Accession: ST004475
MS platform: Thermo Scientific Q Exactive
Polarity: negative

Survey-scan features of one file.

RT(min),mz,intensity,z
1.22,299.026,2.5e6,-
1.22,641.572,1.6e6,1
1.22,337.236,1.2e6,-
1.22,329.249,7.2e5,1
1.22,269.249,6.1e5,-
1.22,343.285,4.1e5,-
1.22,300.026,3.7e5,-
1.22,331.264,3.6e5,-
1.23,255.233,4.4e7,1
1.23,279.233,2.6e6,1
1.23,301.217,1.0e6,1
1.23,582.377,8.2e5,1
1.23,140.963,7.9e5,-
1.23,141.070,5.6e5,-
1.23,315.254,5.3e5,-
1.23,241.039,5.0e5,-
1.23,227.202,4.0e5,-
1.24,297.243,1.9e6,1
1.24,322.185,1.7e6,1
1.24,282.153,1.3e6,1
1.24,299.259,9.9e5,1
1.24,269.212,9.1e5,1
1.24,271.228,7.8e5,1
1.24,554.346,7.7e5,1
1.24,225.008,7.5e5,-
1.24,299.202,4.9e5,-
1.24,602.346,4.5e5,-
1.24,258.153,4.5e5,1
1.24,451.214,4.3e5,-
1.24,320.169,3.5e5,-
1.24,293.176,2.0e6,1
1.24,244.138,9.5e5,1
1.24,242.122,8.7e5,-
1.24,242.176,6.7e5,-
1.24,273.134,4.3e5,-
1.25,234.976,1.3e6,-
1.25,134.866,8.9e5,-
1.25,236.971,5.6e5,-
1.25,217.108,4.6e5,-
1.25,128.035,4.0e5,-
1.25,291.145,3.9e5,-
1.25,245.103,3.5e5,-
1.26,125.900,1.7e6,-
1.26,259.119,1.1e6,1
1.26,160.935,9.7e5,-
1.26,277.129,6.1e5,1
1.26,174.992,5.8e5,-
1.26,243.124,5.5e5,-
1.26,233.103,4.7e5,-
1.26,97.066,4.1e5,-
1.27,140.964,8.9e5,-
1.27,299.006,5.7e5,-
1.27,159.939,3.5e5,-
1.27,157.051,3.4e5,-
1.28,217.003,6.8e6,-
1.28,125.899,1.1e6,-
1.28,143.021,6.7e5,-
1.28,180.923,4.5e5,-
1.29,123.902,4.5e6,-
1.29,145.051,1.4e6,1
1.29,134.047,1.2e6,1
1.29,103.040,9.9e5,-
1.29,147.947,6.7e5,-
1.30,141.017,7.5e7,-
1.30,112.986,1.6e6,-
1.30,158.939,1.2e6,-
1.30,155.874,6.7e5,-
1.30,127.897,6.6e5,-
1.30,146.908,5.8e5,-
1.30,177.077,5.8e5,-
1.30,305.023,4.8e5,-
1.30,161.082,4.3e5,-
1.30,137.024,4.2e5,-
1.30,175.061,4.1e5,-
1.31,223.020,2.1e6,-
1.31,201.025,1.8e6,1
1.31,187.097,7.1e5,-
1.31,146.966,7.1e5,-
1.31,185.082,6.7e5,-
1.31,215.092,6.7e5,1
1.31,178.815,6.0e5,-
1.31,99.926,5.2e5,-
1.31,165.019,5.1e5,-
1.31,98.025,4.9e5,-
1.31,201.077,4.7e5,-
1.31,231.087,4.6e5,-
1.31,218.006,4.3e5,-
1.31,171.066,4.2e5,-
1.31,176.817,4.0e5,-
1.31,203.092,3.8e5,-
1.31,129.019,3.7e5,-
1.32,75.008,3.2e6,1
1.32,87.009,1.5e6,-
1.32,92.975,7.1e5,-
1.33,248.023,1.6e6,1
1.33,159.066,1.1e6,-
1.33,217.976,7.8e5,-
1.33,80.917,6.6e5,-
1.33,117.056,5.8e5,-
1.33,143.915,4.3e5,-
1.33,217.108,4.2e5,-
1.33,127.040,3.8e5,-
1.34,105.989,1.5e6,-
1.34,172.991,1.3e6,1
1.34,98.949,1.0e6,-
1.34,105.017,6.7e5,-
1.34,78.919,5.9e5,-
1.34,114.936,4.6e5,-
1.35,140.963,9.3e5,-
1.36,119.035,4.8e6,-
1.37,132.868,4.6e6,-
1.37,134.865,3.2e6,-
1.38,365.246,5.2e6,1
1.38,393.278,4.5e6,1
1.40,83.025,6.6e6,1
1.40,136.863,1.3e6,-
1.41,201.802,3.4e6,1
1.41,193.816,1.7e6,-
1.41,167.837,1.4e6,-
1.42,197.808,3.2e7,1
1.42,195.811,2.6e7,-
1.42,155.866,2.2e6,-
1.42,169.834,1.2e6,-
1.42,172.842,1.0e6,-
1.42,174.839,9.7e5,-
1.42,157.863,3.6e5,-
1.43,96.970,4.6e6,1
1.43,153.869,3.5e6,-
1.43,86.000,2.9e6,-
1.43,196.811,6.0e5,-
1.43,132.900,5.0e5,-
1.43,154.869,4.3e5,-
1.44,136.892,3.1e6,-
1.44,167.837,1.3e6,-
1.44,164.838,6.3e5,-
1.45,134.895,9.7e6,-
1.45,160.842,5.6e6,1
1.45,164.836,1.6e6,1
1.45,135.895,1.1e6,-
1.45,171.832,4.9e5,-
1.45,197.897,3.5e5,-
1.46,164.839,2.1e6,-
1.46,138.020,1.1e6,-
1.47,192.959,3.6e5,-
1.48,116.973,1.7e6,-
1.50,118.970,5.7e5,-
1.84,255.822,8.8e5,-
1.84,257.819,8.6e5,-
1.92,283.264,3.1e6,1
1.92,311.169,5.7e5,1
1.92,140.994,4.9e5,1
1.92,180.034,4.4e5,-
1.92,325.184,4.0e5,1
1.92,341.137,3.7e5,-
1.92,281.249,3.5e5,-
1.93,406.167,4.9e6,1
1.93,255.233,3.8e6,1
1.93,293.176,3.6e6,1
1.93,329.153,1.4e6,1
1.93,241.012,8.6e5,-
1.93,332.059,6.8e5,-
1.93,297.244,5.8e5,1
1.93,202.091,5.6e5,1
1.93,242.176,5.1e5,-
1.93,265.075,4.7e5,-
1.93,236.106,4.6e5,-
1.93,95.025,4.2e5,-
1.93,243.010,3.9e5,-
1.93,271.228,3.9e5,-
1.93,259.119,3.7e5,-
1.93,221.155,3.5e5,-
1.93,213.150,3.5e5,-
1.94,83.025,6.8e6,1
1.94,248.998,1.0e6,1
1.94,514.284,7.5e5,1
1.94,167.837,6.2e5,-
1.94,554.346,5.3e5,1
1.94,187.098,4.7e5,-
1.94,530.302,3.7e5,1
1.94,582.378,3.6e5,1
1.95,96.970,2.3e6,-
1.95,98.967,9.1e5,-
1.95,169.834,6.0e5,-
1.95,80.917,4.4e5,-
1.95,78.919,3.9e5,-
1.96,162.842,6.9e5,-
1.96,164.839,6.2e5,-
1.98,197.808,3.5e6,-
1.98,195.811,2.9e6,-
1.98,199.805,1.7e6,-
1.98,136.892,4.9e5,-
2.02,217.003,6.4e5,1
2.03,160.842,2.2e6,-
2.03,162.839,2.2e6,1
2.03,155.002,7.0e5,-
2.05,125.900,4.4e5,-
2.06,123.902,1.1e6,-
2.07,182.930,3.5e5,1
2.46,195.976,1.4e6,-
2.46,89.970,5.4e5,-
